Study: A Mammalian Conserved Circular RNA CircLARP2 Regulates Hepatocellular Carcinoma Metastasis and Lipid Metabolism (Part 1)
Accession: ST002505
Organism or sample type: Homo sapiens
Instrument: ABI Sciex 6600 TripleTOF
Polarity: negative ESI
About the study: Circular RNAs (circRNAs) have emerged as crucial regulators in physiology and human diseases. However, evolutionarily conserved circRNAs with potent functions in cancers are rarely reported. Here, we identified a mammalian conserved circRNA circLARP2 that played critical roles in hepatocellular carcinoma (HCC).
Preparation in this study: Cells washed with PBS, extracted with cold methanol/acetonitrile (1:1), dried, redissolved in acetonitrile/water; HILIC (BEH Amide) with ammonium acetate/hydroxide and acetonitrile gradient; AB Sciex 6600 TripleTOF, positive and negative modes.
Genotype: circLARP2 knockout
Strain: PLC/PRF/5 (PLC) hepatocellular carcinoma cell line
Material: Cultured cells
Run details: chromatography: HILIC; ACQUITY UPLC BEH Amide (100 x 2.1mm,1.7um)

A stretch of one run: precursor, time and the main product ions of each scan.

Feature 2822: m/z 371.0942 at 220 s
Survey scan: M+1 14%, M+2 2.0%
101.005:3
119.051:11
163.038:4
207.048:25
247.042:2
264.046:36
371.093:100

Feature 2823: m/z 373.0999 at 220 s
119.052:8
163.040:6
207.046:34
264.048:37
265.054:5
266.050:13
371.093:100
373.099:21

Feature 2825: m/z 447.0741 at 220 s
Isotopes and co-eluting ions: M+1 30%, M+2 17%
59.016:5
119.048:5
145.031:43
163.040:5
193.981:5
222.997:8
237.018:5
241.015:14
241.032:5
247.075:5
281.012:10
298.021:5
343.062:5
359.053:13
371.085:8
387.056:100
388.049:8
405.069:22
411.192:8

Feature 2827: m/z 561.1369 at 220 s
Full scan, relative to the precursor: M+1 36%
135.028:3
181.047:7
207.048:3
321.081:61
322.073:3
457.104:3
543.068:4
561.137:100

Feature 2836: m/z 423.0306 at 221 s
101.036:8
119.048:8
145.029:24
163.041:16
181.046:24
207.044:16
223.006:8
241.013:8
278.078:8
279.058:8
298.014:8
338.094:8
363.095:16
387.036:8
387.067:16
405.058:100
405.083:16
423.035:8

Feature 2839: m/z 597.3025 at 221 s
140.971:5
142.969:20
152.996:10
193.970:5
193.987:10
195.969:5
248.987:5
301.979:15
302.971:10
303.975:15
303.989:5
304.975:10
354.972:5
370.988:5
407.984:5
409.974:5
414.069:5
457.041:5
460.972:5
461.000:5
462.993:5
464.988:10
505.259:5
506.248:10
517.978:5
595.105:20
595.263:5
597.301:100

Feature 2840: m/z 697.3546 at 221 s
91.964:3
115.038:8
140.978:3
142.974:3
152.992:3
223.002:6
241.006:6
251.034:3
297.042:6
315.039:3
385.200:3
410.654:6
411.303:3
419.246:6
428.652:3
428.989:3
464.966:3
505.215:3
517.965:3
519.985:3
545.491:6
571.971:3
581.303:8
595.119:8
596.511:3
597.294:16
597.383:3
599.342:3
680.072:3
697.344:100

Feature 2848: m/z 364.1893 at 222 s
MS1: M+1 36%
87.975:25
111.018:25
115.081:13
130.090:100
142.969:13
195.975:13
197.121:13
198.123:13
207.050:25
216.133:13
230.105:25
242.194:13
273.147:13
274.076:13
284.204:13
284.232:25
318.064:13
328.177:13
328.225:86
328.248:25

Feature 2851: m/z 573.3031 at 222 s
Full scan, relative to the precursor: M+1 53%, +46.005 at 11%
142.970:33
144.965:33
163.022:33
195.969:33
250.976:33
301.974:33
357.973:33
358.973:33
363.250:33
363.283:33
518.275:33
536.269:33
543.281:100
543.301:67
543.321:67
544.307:33
555.295:67

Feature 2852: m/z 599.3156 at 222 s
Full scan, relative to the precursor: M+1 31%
140.975:7
142.970:7
146.876:7
195.973:13
197.967:7
302.976:13
303.982:13
304.967:7
306.921:7
319.112:13
356.960:7
464.969:7
507.254:7
517.987:7
564.247:100
573.289:13
599.315:33

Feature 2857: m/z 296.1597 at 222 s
42.003:9
106.022:9
121.052:18
130.086:18
133.006:9
149.028:9
164.053:100

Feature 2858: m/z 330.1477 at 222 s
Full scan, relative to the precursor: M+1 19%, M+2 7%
41.998:25
70.949:11
72.945:15
74.022:100
87.973:23
89.969:15
101.075:7
111.058:25
123.950:7
125.074:18
125.947:7
140.975:7
142.970:11
144.972:11
164.053:7
178.119:7
183.152:11
234.158:31
235.144:34
237.152:7
252.175:44
284.159:22
296.171:25

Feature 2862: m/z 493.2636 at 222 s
103.050:11
130.082:22
131.088:11
140.067:11
142.974:11
144.963:11
178.944:11
195.969:11
197.977:22
232.105:11
248.979:11
258.116:33
259.122:11
303.972:11
305.977:22
361.101:11
413.269:11
419.172:11
449.050:11
449.109:11
449.127:11
463.241:33
475.050:11
475.246:22
475.273:22
476.076:11
493.266:100

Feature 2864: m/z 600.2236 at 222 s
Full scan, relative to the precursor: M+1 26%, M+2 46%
189.066:5
260.070:4
319.112:15
447.167:6
564.241:100
565.240:6

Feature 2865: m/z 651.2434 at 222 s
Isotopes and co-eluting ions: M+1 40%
189.071:9
246.098:9
260.081:18
298.094:9
319.092:9
346.148:9
391.164:9
403.160:27
428.143:9
460.180:18
465.164:9
534.199:9
564.248:100
565.233:9
600.296:9
613.359:9

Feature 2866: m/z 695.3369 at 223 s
127.941:13
140.971:13
142.974:25
193.982:13
195.971:13
197.967:13
199.965:13
241.015:13
248.981:25
250.980:25
390.978:13
409.308:13
409.985:25
410.310:13
410.979:13
411.318:25
411.971:13
417.232:13
426.975:25
428.309:13
428.326:25
428.987:25
429.651:13
462.984:25
463.991:25
490.505:25
517.956:13
517.981:13
518.004:25
542.489:13
544.491:13
564.254:38
565.256:13
570.980:25
651.296:25
695.339:100

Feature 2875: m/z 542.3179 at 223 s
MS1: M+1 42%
140.976:7
142.972:7
186.090:7
193.982:7
195.975:14
246.983:7
248.981:7
301.981:10
303.977:7
356.982:7
407.987:7
498.294:100
499.288:7

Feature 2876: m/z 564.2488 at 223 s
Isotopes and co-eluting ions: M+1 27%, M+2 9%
46.995:1
82.032:1
109.040:1
116.075:2
126.017:6
127.051:2
130.062:1
141.046:1
141.060:1
155.055:1
174.060:1
183.110:1
189.070:9
212.072:1
213.101:1
214.093:1
227.104:1
244.134:4
257.097:3
260.077:8
274.121:2
275.122:2
318.129:1
319.110:8
330.186:1
336.134:2
391.200:2
447.164:3
447.191:2
498.246:1
498.294:3
520.264:2
522.221:2
528.253:1
562.457:1
564.248:100

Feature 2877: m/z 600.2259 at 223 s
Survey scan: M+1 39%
564.251:100
565.260:6

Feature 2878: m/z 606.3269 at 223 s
87.974:6
89.970:6
94.925:6
140.975:6
142.972:13
144.973:6
189.066:6
193.972:6
224.791:6
260.077:6
266.800:13
268.798:6
275.124:6
301.981:6
356.982:6
409.982:6
410.973:6
435.246:6
436.461:6
438.477:6
447.158:6
462.978:6
463.976:6
489.488:6
512.295:6
564.241:100
570.352:6
600.299:6
600.330:13

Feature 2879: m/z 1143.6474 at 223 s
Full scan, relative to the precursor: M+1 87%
142.977:6
564.244:26
564.258:13
564.281:6
1143.655:100

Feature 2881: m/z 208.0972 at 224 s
43.018:18
79.960:100
88.037:18

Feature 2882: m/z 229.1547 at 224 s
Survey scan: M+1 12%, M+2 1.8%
46.994:50
79.956:50
94.918:50
96.957:50
116.069:50
130.089:100
143.117:100
185.160:50
208.054:50

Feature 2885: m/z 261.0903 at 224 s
41.995:8
58.028:8
70.027:8
72.006:8
74.028:31
82.063:8
84.039:8
88.039:100
96.043:8
100.002:16
102.053:8
107.051:23
110.064:8
111.058:16
119.051:85
123.050:16
125.075:8
132.042:8
134.058:8
136.065:16
136.075:39
144.867:16
145.024:8
146.045:31
151.092:16
157.072:8
157.083:16
163.038:31
164.075:8
180.066:23
183.076:8
185.049:8
252.077:8

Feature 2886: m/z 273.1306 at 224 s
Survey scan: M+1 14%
74.021:100
94.922:50
112.040:50
128.039:100
128.074:50
130.090:50
154.088:50
169.133:50
208.107:50

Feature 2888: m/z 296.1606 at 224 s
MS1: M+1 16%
41.998:50
106.031:12
110.043:12
121.058:12
125.071:12
133.012:37
144.039:12
144.863:12
146.056:12
146.864:12
148.863:12
149.040:25
164.057:100
182.068:12
279.049:12

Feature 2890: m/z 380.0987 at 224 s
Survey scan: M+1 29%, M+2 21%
72.990:25
87.970:25
87.978:25
101.002:25
109.037:50
123.943:25
130.079:25
140.975:50
154.030:25
185.055:25
207.046:100
210.057:25
227.065:25
296.079:25
314.102:50

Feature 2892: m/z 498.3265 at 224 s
70.948:52
72.945:35
87.973:70
89.969:35
123.954:52
125.943:17
127.944:17
140.975:100
141.971:17
142.970:70
144.972:17
176.959:17
181.046:17
193.960:17
193.976:70
195.975:87
197.973:35
197.981:17
200.141:17
246.989:35
248.959:17
248.979:35
250.976:52
299.990:52
300.981:17
301.979:70
301.998:35
302.983:52
303.975:87
354.983:35
355.984:35
407.987:52
409.979:52
419.183:35
462.981:35
464.976:35

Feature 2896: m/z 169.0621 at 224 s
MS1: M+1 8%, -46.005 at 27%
41.997:20
88.039:100
92.929:20
94.922:20
94.980:40

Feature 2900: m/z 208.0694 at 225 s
79.957:100
80.962:14
88.040:5
107.051:5
153.067:5

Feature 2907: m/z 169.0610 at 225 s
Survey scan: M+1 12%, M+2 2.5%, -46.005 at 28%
42.002:100
81.954:50

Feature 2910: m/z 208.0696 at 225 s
79.959:100
80.967:10

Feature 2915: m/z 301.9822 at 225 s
41.998:13
43.003:26
70.945:26
73.038:13
74.028:26
75.007:13
78.958:13
79.956:26
87.054:13
87.063:13
87.970:13
89.971:13
92.927:26
98.023:26
99.056:13
107.035:13
115.048:38
115.056:13
116.051:13
129.040:26
130.094:26
133.009:13
143.115:13
150.036:51
173.066:13
173.875:26
176.053:26
185.166:26
200.991:13
203.078:26
208.062:100
215.062:13
229.111:13
229.156:38
266.084:38
301.981:51

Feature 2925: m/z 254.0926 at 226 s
43.021:40
44.017:40
65.954:20
73.032:40
74.022:20
74.991:20
80.980:20
80.988:40
88.036:80
89.045:40
90.046:100
105.037:60
106.033:20
106.041:20
107.049:40
108.050:40
109.056:20
119.052:80
120.054:20
121.049:40
121.060:20
124.009:20
134.061:40
136.073:60
137.078:80
138.082:60
147.046:20
148.050:20
164.042:20
164.069:20
165.045:20
181.070:20
182.068:20
193.014:20
196.030:20
210.106:20

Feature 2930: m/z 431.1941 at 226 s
87.971:7
96.954:7
96.963:7
127.051:22
130.087:7
138.970:15
145.063:100
169.104:15
172.042:7
178.089:15
184.110:7
189.070:7
198.982:15
198.996:7
211.146:7
214.154:7
226.084:15
240.132:15
241.135:7
258.143:22
279.188:7
285.133:15
286.121:7
286.147:7
297.190:15
300.041:7
345.179:15
345.195:15
360.111:7
387.222:7
413.195:7

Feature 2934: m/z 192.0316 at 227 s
42.034:100
43.018:67
43.022:33
58.993:33
65.998:33
71.013:100
74.024:100
84.048:67
92.029:33
99.999:67
114.054:100
122.038:33
154.067:33
156.842:33

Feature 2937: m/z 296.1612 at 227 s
41.998:100
42.999:67
73.036:33
74.027:33
79.956:33
88.037:33
99.998:33
102.003:33
110.047:33
111.053:67
129.103:33
133.016:33
146.051:33
146.864:67
151.087:33
154.030:33
163.036:33
163.092:33
164.039:33
164.059:100
177.101:33
186.031:33
186.127:33
207.048:33
218.015:33
229.113:33
235.144:100
252.090:67
266.041:33

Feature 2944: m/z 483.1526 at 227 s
74.023:11
145.060:7
180.066:18
222.073:100
226.090:7
431.210:7

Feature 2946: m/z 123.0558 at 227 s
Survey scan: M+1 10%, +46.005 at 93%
79.960:100
87.021:25

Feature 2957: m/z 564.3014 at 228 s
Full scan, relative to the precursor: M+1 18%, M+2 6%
126.018:6
146.861:6
150.881:6
162.054:6
169.095:12
186.123:6
198.952:6
199.955:6
224.818:6
236.089:6
236.117:6
242.111:6
266.114:12
273.149:6
314.202:6
382.049:6
405.199:6
413.244:6
447.158:6
463.265:6
477.270:6
486.201:6
520.267:6
528.104:12
534.260:6
534.293:23
534.312:6
545.987:12
546.010:6
546.089:12
546.299:12
546.916:6
564.304:100
